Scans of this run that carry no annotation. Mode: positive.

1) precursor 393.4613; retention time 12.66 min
376.282, 0.336
375.296, 1.000
323.226, 0.053
309.205, 0.069
305.182, 0.094
291.213, 0.090
268.186, 0.091
267.153, 0.338
251.098, 0.042
250.120, 0.035
249.153, 0.114
239.111, 0.051
227.136, 0.117

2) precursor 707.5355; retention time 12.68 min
705.410, 0.170
690.347, 0.357
689.341, 0.877
688.611, 0.103
688.121, 0.050
687.347, 0.040
671.495, 0.038
631.353, 0.065
607.332, 0.032
454.234, 0.039
453.248, 0.187
436.258, 0.153
435.972, 0.038
435.263, 1.000
434.701, 0.040
419.281, 0.043
418.312, 0.135
417.287, 0.511
405.335, 0.068
400.327, 0.043
399.335, 0.136
377.261, 0.069
305.320, 0.030
295.148, 0.049
281.261, 0.030
267.179, 0.031

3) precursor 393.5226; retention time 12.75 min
376.283, 0.230
375.273, 1.000
374.225, 0.034
364.286, 0.062
335.277, 0.101
323.178, 0.168
311.195, 0.034
310.198, 0.084
309.208, 0.301
305.232, 0.043
295.219, 0.057
291.234, 0.116
283.257, 0.038
269.175, 0.193
268.167, 0.342
267.174, 0.328
265.093, 0.041
253.105, 0.044
252.206, 0.040
251.230, 0.082
249.129, 0.130
239.093, 0.051
227.210, 0.126
225.199, 0.059
215.083, 0.033
213.098, 0.061
199.155, 0.064
173.076, 0.052

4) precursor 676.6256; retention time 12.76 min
674.317, 0.090
660.286, 0.101
659.365, 0.168
658.383, 0.214
657.305, 0.211
640.425, 0.062
615.292, 0.070
591.225, 0.110
590.291, 0.144
577.252, 0.093
564.269, 0.373
563.245, 1.000
562.285, 0.599
550.218, 0.137
549.294, 0.245
536.428, 0.073
476.281, 0.082
463.200, 0.188
449.211, 0.194
448.194, 0.309
405.306, 0.113
387.356, 0.078
354.247, 0.093
351.105, 0.070
350.186, 0.267
337.178, 0.092
336.112, 0.553
232.129, 0.081

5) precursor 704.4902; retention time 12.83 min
699.904, 0.131
699.369, 0.157
686.314, 0.083
685.326, 0.171
684.322, 0.209
676.415, 0.097
667.261, 0.112
666.350, 0.278
606.232, 0.067
605.254, 0.155
592.302, 0.092
591.296, 0.415
590.314, 1.000
579.248, 0.101
578.272, 0.323
577.289, 0.950
572.318, 0.101
543.285, 0.056
491.281, 0.120
478.248, 0.134
477.282, 0.363
476.303, 0.401
442.357, 0.090
377.241, 0.068
368.125, 0.084
364.199, 0.083
351.141, 0.172
350.213, 0.658

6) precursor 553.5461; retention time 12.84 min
535.251, 0.049
497.364, 0.051
469.272, 0.059
468.258, 0.146
450.297, 0.071
424.259, 0.048
399.252, 0.056
278.081, 0.152
277.092, 1.000
221.055, 0.073

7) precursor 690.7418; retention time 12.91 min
662.321, 0.055
592.257, 0.092
591.288, 0.218
578.324, 0.037
577.320, 0.347
576.288, 1.000
558.321, 0.046
545.294, 0.032
478.232, 0.051
477.234, 0.090
464.257, 0.031
463.272, 0.166
462.256, 0.507
444.289, 0.036
363.192, 0.071

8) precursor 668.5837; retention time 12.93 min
470.210, 0.035
446.211, 0.200
445.261, 1.000
346.168, 0.033
224.177, 0.107

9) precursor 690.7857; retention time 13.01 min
662.327, 0.078
592.280, 0.069
591.215, 0.172
578.212, 0.052
577.287, 0.397
576.326, 1.000
558.273, 0.036
545.284, 0.051
478.268, 0.054
477.242, 0.077
463.285, 0.153
462.245, 0.547
444.247, 0.066
431.262, 0.042
363.174, 0.091
246.139, 0.038

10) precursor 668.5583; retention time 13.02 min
470.214, 0.044
446.205, 0.188
445.243, 1.000
346.232, 0.042
224.170, 0.123

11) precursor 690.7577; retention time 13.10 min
663.327, 0.039
662.320, 0.043
592.254, 0.085
591.258, 0.184
577.285, 0.310
576.270, 1.000
545.291, 0.037
478.219, 0.041
477.267, 0.093
463.257, 0.198
462.245, 0.498
444.228, 0.033
363.185, 0.056
246.134, 0.057

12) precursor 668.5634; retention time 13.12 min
446.264, 0.199
445.244, 1.000
224.168, 0.106

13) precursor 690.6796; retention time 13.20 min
663.357, 0.036
662.361, 0.046
592.282, 0.056
591.280, 0.208
578.293, 0.075
577.252, 0.321
576.292, 1.000
545.372, 0.043
478.236, 0.035
477.259, 0.096
463.286, 0.173
462.283, 0.531
363.213, 0.092
246.131, 0.033

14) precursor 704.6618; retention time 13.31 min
677.386, 0.031
676.396, 0.044
606.283, 0.068
605.289, 0.176
592.279, 0.059
591.251, 0.389
590.279, 1.000
559.371, 0.046
492.233, 0.060
491.290, 0.102
477.285, 0.180
476.270, 0.521
377.225, 0.072
246.152, 0.036

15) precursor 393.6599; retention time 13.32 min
377.344, 0.355
376.227, 0.277
375.255, 0.614
366.290, 0.932
365.296, 1.000
363.248, 0.208
333.259, 0.225
323.183, 0.215
311.144, 0.237
309.163, 0.496
306.175, 0.180
305.213, 0.189
293.126, 0.188
269.235, 0.301
267.128, 0.445
251.130, 0.304
249.133, 0.525
221.133, 0.194
213.050, 0.291
207.108, 0.202
199.066, 0.284
173.114, 0.861
171.042, 0.208
159.154, 0.333
156.116, 0.175
155.111, 0.506
145.168, 0.180
133.089, 0.194

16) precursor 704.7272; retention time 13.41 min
676.327, 0.052
606.201, 0.031
605.269, 0.106
592.299, 0.084
591.270, 0.385
590.326, 1.000
491.279, 0.037
478.258, 0.034
477.293, 0.228
476.295, 0.564
458.278, 0.041
363.234, 0.044

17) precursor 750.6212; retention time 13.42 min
748.423, 0.046
733.253, 0.055
732.461, 0.212
731.592, 0.051
731.306, 0.036
730.345, 0.125
709.275, 0.370
588.444, 0.149
571.406, 0.289
570.463, 1.000
569.775, 0.136
569.344, 0.395
568.840, 0.391
568.398, 0.198
567.842, 0.049
552.443, 0.033
511.325, 0.078
493.211, 0.124
481.324, 0.032
390.283, 0.035
341.422, 0.075
280.282, 0.053

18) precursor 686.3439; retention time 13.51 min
670.450, 0.067
669.340, 0.422
668.349, 0.986
667.359, 0.083
666.439, 0.085
650.315, 0.060
550.344, 0.035
532.289, 0.090
506.289, 0.052
461.230, 0.058
427.355, 0.058
426.326, 0.157
424.318, 0.111
409.296, 0.284
408.320, 1.000
407.290, 0.066
406.113, 0.039
391.336, 0.046
278.057, 0.084

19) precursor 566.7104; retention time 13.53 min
508.103, 0.030
507.242, 0.056
417.212, 0.057
415.231, 0.044
388.711, 0.167
388.232, 0.343
387.730, 0.388
387.252, 1.000
385.784, 0.094
359.322, 0.063
342.253, 0.200
341.305, 0.750

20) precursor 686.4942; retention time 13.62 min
684.325, 0.218
683.734, 0.091
670.359, 0.754
669.339, 0.396
668.342, 1.000
667.330, 0.309
666.335, 0.483
652.481, 0.251
651.330, 0.095
650.291, 0.084
648.308, 0.083
640.285, 0.206
550.295, 0.095
532.330, 0.086
516.325, 0.088
506.337, 0.083
505.290, 0.118
426.333, 0.197
425.288, 0.084
424.322, 0.199
410.364, 0.105
409.356, 0.254
408.331, 0.574
406.156, 0.331
405.157, 0.116
391.319, 0.175
349.137, 0.084
278.081, 0.082

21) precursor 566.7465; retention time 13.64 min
564.558, 0.056
558.790, 0.042
556.697, 0.044
551.255, 0.062
550.679, 0.111
549.298, 0.132
548.294, 0.168
547.329, 0.108
535.242, 0.058
519.180, 0.054
509.171, 0.078
507.274, 0.090
455.124, 0.037
454.268, 0.039
453.238, 0.105
440.804, 0.036
397.053, 0.038
396.314, 0.039
389.216, 0.055
388.747, 0.122
388.228, 0.332
387.735, 0.285
387.238, 1.000
386.759, 0.059
342.282, 0.237
341.312, 0.683
336.344, 0.044
311.224, 0.058

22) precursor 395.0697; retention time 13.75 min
378.253, 0.253
377.288, 0.937
375.304, 0.073
335.248, 0.096
325.215, 0.163
321.157, 0.054
312.177, 0.169
311.205, 1.000
309.204, 0.048
308.248, 0.066
307.191, 0.224
297.254, 0.131
293.205, 0.322
283.187, 0.096
271.154, 0.113
270.197, 0.136
269.147, 0.454
268.134, 0.265
267.108, 0.151
253.191, 0.105
252.186, 0.057
251.164, 0.442
241.143, 0.097
237.241, 0.066
227.102, 0.069
201.145, 0.065
199.055, 0.066
185.147, 0.064

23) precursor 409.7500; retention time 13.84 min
391.235, 0.078
340.169, 0.082
339.195, 0.345
327.257, 0.036
325.161, 0.059
321.202, 0.093
311.132, 0.065
297.132, 0.062
286.138, 0.195
285.130, 1.000
284.172, 0.206
283.165, 0.275
269.138, 0.102
267.176, 0.082
265.165, 0.042
257.141, 0.087
243.107, 0.048
239.148, 0.031
229.060, 0.069
217.109, 0.056
215.108, 0.061
203.120, 0.048
189.129, 0.138
187.118, 0.038
133.148, 0.083

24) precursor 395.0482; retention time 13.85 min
378.265, 0.126
377.290, 1.000
376.245, 0.152
375.331, 0.627
366.344, 0.112
337.258, 0.092
335.311, 0.099
325.229, 0.198
321.273, 0.111
311.180, 0.728
309.219, 0.123
307.247, 0.100
297.226, 0.158
293.206, 0.348
283.165, 0.102
271.201, 0.129
270.155, 0.129
269.158, 0.641
268.169, 0.328
267.127, 0.193
253.148, 0.121
251.115, 0.259
249.205, 0.102
229.165, 0.080
227.095, 0.187
213.109, 0.113
173.134, 0.155
171.141, 0.075

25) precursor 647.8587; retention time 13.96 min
646.346, 0.037
645.340, 0.040
631.348, 0.033
630.308, 0.047
629.336, 0.061
628.379, 0.055
592.321, 0.134
591.327, 0.409
536.238, 0.030
535.317, 0.070
528.328, 0.137
527.332, 0.224
442.229, 0.230
441.286, 1.000
423.170, 0.034
386.245, 0.087
385.204, 0.371
348.245, 0.032
347.149, 0.114
329.150, 0.151
291.135, 0.098
273.084, 0.034
235.135, 0.052

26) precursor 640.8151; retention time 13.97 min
624.307, 0.124
623.381, 0.063
622.254, 0.055
621.414, 0.078
605.240, 0.039
604.308, 0.031
593.385, 0.041
577.464, 0.034
528.365, 0.032
527.254, 0.063
502.296, 0.051
501.349, 0.182
427.204, 0.035
387.204, 0.053
358.272, 0.036
311.126, 0.075
284.272, 0.212
283.252, 1.000
214.110, 0.048
196.135, 0.107

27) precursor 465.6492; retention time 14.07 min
460.409, 0.035
438.178, 0.030
435.299, 0.069
354.282, 0.141
353.211, 1.000
352.066, 0.055
351.187, 0.414

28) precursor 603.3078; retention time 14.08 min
601.410, 0.043
524.287, 0.065
523.324, 0.210
499.350, 0.053
485.374, 0.039
484.327, 0.303
483.323, 1.000

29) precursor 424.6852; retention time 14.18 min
408.366, 0.030
407.347, 0.357
406.361, 1.000
397.324, 0.032
396.366, 0.067
378.426, 0.033
360.397, 0.062
351.379, 0.053
350.328, 0.156
338.313, 0.045
128.072, 0.031

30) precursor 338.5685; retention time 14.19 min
322.296, 0.188
321.298, 1.000
304.301, 0.237
303.284, 0.987
268.272, 0.051
254.242, 0.056
247.146, 0.033
240.160, 0.062
233.096, 0.040
226.273, 0.047
221.206, 0.049
219.266, 0.049
212.200, 0.055
207.161, 0.042
205.172, 0.091
198.209, 0.046
193.164, 0.031
191.204, 0.034
177.158, 0.061
165.160, 0.042
163.161, 0.068
149.155, 0.123
139.066, 0.038
135.133, 0.086
123.134, 0.065
121.138, 0.066
111.117, 0.077

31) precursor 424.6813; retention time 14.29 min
407.369, 0.303
406.365, 1.000
396.379, 0.039
388.308, 0.038
360.384, 0.065
351.363, 0.046
350.354, 0.177
296.305, 0.091

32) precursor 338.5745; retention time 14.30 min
322.290, 0.194
321.293, 1.000
304.288, 0.194
303.291, 0.884
282.277, 0.064
268.275, 0.036
254.238, 0.068
247.209, 0.036
240.201, 0.060
233.190, 0.035
226.231, 0.034
221.193, 0.035
219.265, 0.047
212.167, 0.045
205.170, 0.050
198.200, 0.038
191.168, 0.064
177.164, 0.079
163.131, 0.074
153.167, 0.041
149.145, 0.066
137.183, 0.037
135.160, 0.093
121.115, 0.077
107.137, 0.042

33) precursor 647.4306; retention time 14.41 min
645.301, 0.325
567.349, 0.135
529.373, 0.099
528.377, 0.395
527.390, 1.000
441.275, 0.050

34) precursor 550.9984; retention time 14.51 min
535.177, 0.037
534.408, 0.057
532.330, 0.108
523.478, 0.061
522.572, 0.057
490.280, 0.035
465.272, 0.045
438.220, 0.031
393.127, 0.056
377.328, 0.119
343.167, 0.073
299.328, 0.156
298.339, 1.000
296.284, 0.076
295.210, 0.033
271.174, 0.046
269.110, 0.037

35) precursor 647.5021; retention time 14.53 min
645.429, 0.801
630.321, 0.046
629.372, 0.060
628.578, 0.077
627.401, 0.059
603.366, 0.070
602.293, 0.036
601.427, 0.150
600.455, 0.035
597.744, 0.037
591.426, 0.045
568.297, 0.070
567.287, 0.117
543.368, 0.032
535.173, 0.036
529.374, 0.072
528.353, 0.336
527.343, 1.000
514.280, 0.055
513.302, 0.284
506.276, 0.040
464.216, 0.037
447.263, 0.033
441.219, 0.058
419.135, 0.169
337.251, 0.045
335.176, 0.049
263.042, 0.035

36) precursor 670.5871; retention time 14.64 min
668.358, 0.036
654.309, 0.063
653.353, 0.142
652.393, 0.128
635.267, 0.034
634.291, 0.062
608.325, 0.051
606.367, 0.074
590.307, 0.039
557.274, 0.081
536.262, 0.080
535.323, 0.265
534.316, 0.700
517.303, 0.044
516.227, 0.056
506.294, 0.041
488.277, 0.044
464.359, 0.073
460.384, 0.081
448.325, 0.031
445.242, 0.047
411.333, 0.309
410.359, 1.000
394.305, 0.041
393.292, 0.190
365.315, 0.051
194.062, 0.037

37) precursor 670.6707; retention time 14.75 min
668.722, 0.084
668.354, 0.189
654.394, 0.357
653.338, 0.378
652.376, 0.814
635.328, 0.075
634.350, 0.096
609.256, 0.077
608.364, 0.146
559.341, 0.069
558.250, 0.080
557.345, 0.347
536.323, 0.086
535.325, 0.287
534.306, 1.000
528.285, 0.106
517.341, 0.142
516.274, 0.222
506.363, 0.066
489.261, 0.089
464.311, 0.185
446.228, 0.111
445.163, 0.177
411.215, 0.147
410.326, 0.770
393.285, 0.185
392.262, 0.088
251.085, 0.073

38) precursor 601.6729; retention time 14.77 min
599.361, 0.380
586.442, 0.148
585.375, 0.408
584.348, 0.563
583.454, 0.226
582.391, 0.573
564.276, 0.239
559.288, 0.163
558.356, 0.226
557.420, 0.155
546.151, 0.154
545.293, 1.000
541.252, 0.251
490.260, 0.402
489.137, 0.172
484.296, 0.192
483.344, 0.183
476.202, 0.131
475.260, 0.272
463.168, 0.164
451.157, 0.130
340.303, 0.507
324.273, 0.136
321.207, 0.163
319.291, 0.131
319.055, 0.176
313.104, 0.219
263.230, 0.154

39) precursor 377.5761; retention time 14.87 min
293.165, 0.074
254.184, 0.068
253.166, 0.308
252.094, 0.036
251.092, 0.198
237.071, 0.039
225.146, 0.063
223.134, 0.040
211.118, 0.095
209.117, 0.039
205.116, 0.037
199.114, 0.105
198.066, 0.037
197.130, 0.315
185.107, 0.187
183.105, 0.086
173.138, 0.052
172.120, 0.104
171.127, 1.000
160.141, 0.182
159.093, 0.913
158.074, 0.075
157.122, 0.587
155.115, 0.058
145.157, 0.052
143.086, 0.065
142.079, 0.122
129.097, 0.081

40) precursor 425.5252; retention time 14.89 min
409.236, 0.142
408.239, 0.249
407.309, 1.000
406.282, 0.587
391.245, 0.191
390.210, 0.113
389.360, 0.107
389.183, 0.177
382.209, 0.078
381.318, 0.116
379.295, 0.173
378.268, 0.152
376.414, 0.082
367.244, 0.085
365.142, 0.081
355.155, 0.094
341.134, 0.095
298.107, 0.086
291.068, 0.129
286.234, 0.097
285.157, 0.097
281.156, 0.075
259.164, 0.077
239.101, 0.108
201.065, 0.075
191.220, 0.122
147.067, 0.077
135.136, 0.073

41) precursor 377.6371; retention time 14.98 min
293.219, 0.179
279.188, 0.093
253.178, 0.325
251.136, 0.181
225.098, 0.061
212.147, 0.046
211.132, 0.128
209.091, 0.066
205.198, 0.059
199.112, 0.115
197.122, 0.291
185.162, 0.150
183.127, 0.112
173.139, 0.085
172.110, 0.160
171.145, 0.813
160.120, 0.099
159.126, 1.000
158.119, 0.090
157.108, 0.561
149.158, 0.067
145.094, 0.065
144.183, 0.047
142.076, 0.077
141.068, 0.051
135.104, 0.060
131.079, 0.070
129.087, 0.123

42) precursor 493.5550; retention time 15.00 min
484.303, 0.041
477.292, 0.068
476.362, 0.203
475.875, 0.086
475.332, 0.146
474.544, 0.099
473.227, 0.031
470.375, 0.032
457.428, 0.030
456.422, 0.036
450.333, 0.032
448.258, 0.053
435.276, 0.057
429.280, 0.033
422.460, 0.030
400.710, 0.042
382.275, 0.130
381.258, 1.000
380.217, 0.053
379.249, 0.192
366.281, 0.051
351.296, 0.077
349.171, 0.033
308.081, 0.038
271.116, 0.053
237.113, 0.037
200.241, 0.047

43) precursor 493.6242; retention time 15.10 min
477.312, 0.074
476.393, 0.066
476.186, 0.072
475.198, 0.055
474.713, 0.043
474.309, 0.115
473.308, 0.072
473.079, 0.046
469.459, 0.041
466.429, 0.054
463.335, 0.072
457.374, 0.066
448.292, 0.155
447.215, 0.133
433.386, 0.047
395.347, 0.109
394.239, 0.052
382.332, 0.316
381.278, 1.000
379.277, 0.286
377.266, 0.050
355.158, 0.052
351.126, 0.050
337.075, 0.084
320.342, 0.050
309.362, 0.082
247.108, 0.050
200.099, 0.044

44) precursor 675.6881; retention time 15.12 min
673.360, 0.704
673.089, 0.292
658.321, 0.094
657.362, 0.237
655.507, 0.085
620.326, 0.072
614.366, 0.078
587.378, 0.098
564.259, 0.323
563.267, 1.000
550.276, 0.082
549.269, 0.373
542.256, 0.071
541.258, 0.374
525.241, 0.071
477.959, 0.101
465.128, 0.069
463.194, 0.296
449.177, 0.167
445.239, 0.085
420.114, 0.110
419.127, 0.218
389.160, 0.343
364.264, 0.075
354.184, 0.170
350.187, 0.337
337.024, 0.116
336.177, 0.876

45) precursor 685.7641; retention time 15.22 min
683.333, 0.107
673.772, 0.255
665.613, 0.031
649.960, 0.802
648.429, 0.175
643.620, 0.145
640.251, 1.000
624.304, 0.224
605.772, 0.171
602.487, 0.066
545.492, 0.347
513.333, 0.172
461.302, 0.114
422.335, 0.230
402.209, 0.307
347.272, 0.283
311.116, 0.305
302.303, 0.240
274.958, 0.139
198.115, 0.263

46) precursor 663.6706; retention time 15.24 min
609.261, 0.033
608.239, 0.453
607.307, 1.000
553.316, 0.037
552.290, 0.219
551.295, 0.651
496.322, 0.052
495.289, 0.149

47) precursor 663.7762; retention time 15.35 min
609.309, 0.051
608.274, 0.306
607.284, 1.000
553.272, 0.034
552.256, 0.188
551.258, 0.590
496.244, 0.058
495.218, 0.077

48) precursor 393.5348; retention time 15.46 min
375.200, 0.052
336.261, 0.039
335.273, 0.143
309.163, 0.091
297.121, 0.031
295.170, 0.032
291.148, 0.031
270.216, 0.051
269.122, 0.461
268.123, 1.000
267.157, 0.201
253.091, 0.032
251.146, 0.084
249.174, 0.038
241.081, 0.030
227.170, 0.057
225.142, 0.050
223.151, 0.055
215.231, 0.031
213.162, 0.034
211.122, 0.082
199.112, 0.091
173.104, 0.043
171.118, 0.035
121.109, 0.031

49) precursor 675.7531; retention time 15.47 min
673.975, 0.064
673.359, 0.174
672.592, 0.070
670.412, 0.092
662.005, 0.064
658.209, 0.044
631.449, 0.055
564.236, 0.191
563.244, 1.000
550.236, 0.105
549.255, 0.516
542.277, 0.237
541.357, 0.449
502.504, 0.046
464.260, 0.094
463.218, 0.240
449.161, 0.116
420.182, 0.060
419.174, 0.305
416.338, 0.047
412.390, 0.047
351.164, 0.100
350.189, 0.486
337.182, 0.234
336.144, 0.645
263.079, 0.103
232.102, 0.059
218.164, 0.073

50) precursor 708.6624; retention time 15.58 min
707.074, 0.039
706.763, 0.084
664.325, 0.420
663.401, 1.000
608.341, 0.071
607.314, 0.198

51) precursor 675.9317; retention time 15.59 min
673.570, 0.078
669.828, 0.068
664.990, 0.056
658.347, 0.051
655.359, 0.071
624.241, 0.063
565.182, 0.069
564.214, 0.279
563.258, 1.000
550.260, 0.081
549.217, 0.361
541.278, 0.191
540.185, 0.051
464.315, 0.122
463.241, 0.276
449.273, 0.099
437.230, 0.052
432.200, 0.049
419.179, 0.085
395.322, 0.054
368.215, 0.072
354.171, 0.117
351.072, 0.061
350.151, 0.434
338.172, 0.067
337.136, 0.193
336.115, 0.558
218.068, 0.085

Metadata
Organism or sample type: Fungi
Instrument: amaZon X
Study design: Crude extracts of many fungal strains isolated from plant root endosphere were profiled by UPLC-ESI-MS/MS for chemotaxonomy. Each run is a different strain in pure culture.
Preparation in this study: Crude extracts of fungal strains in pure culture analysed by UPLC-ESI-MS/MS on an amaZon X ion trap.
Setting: root endosphere isolate
Method: UPLC-ESI-MS/MS, amaZon X
Material: crude extract of pure fungal culture
Title: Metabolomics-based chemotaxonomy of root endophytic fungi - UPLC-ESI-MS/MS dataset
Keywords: Endophytes, Fungi
Repository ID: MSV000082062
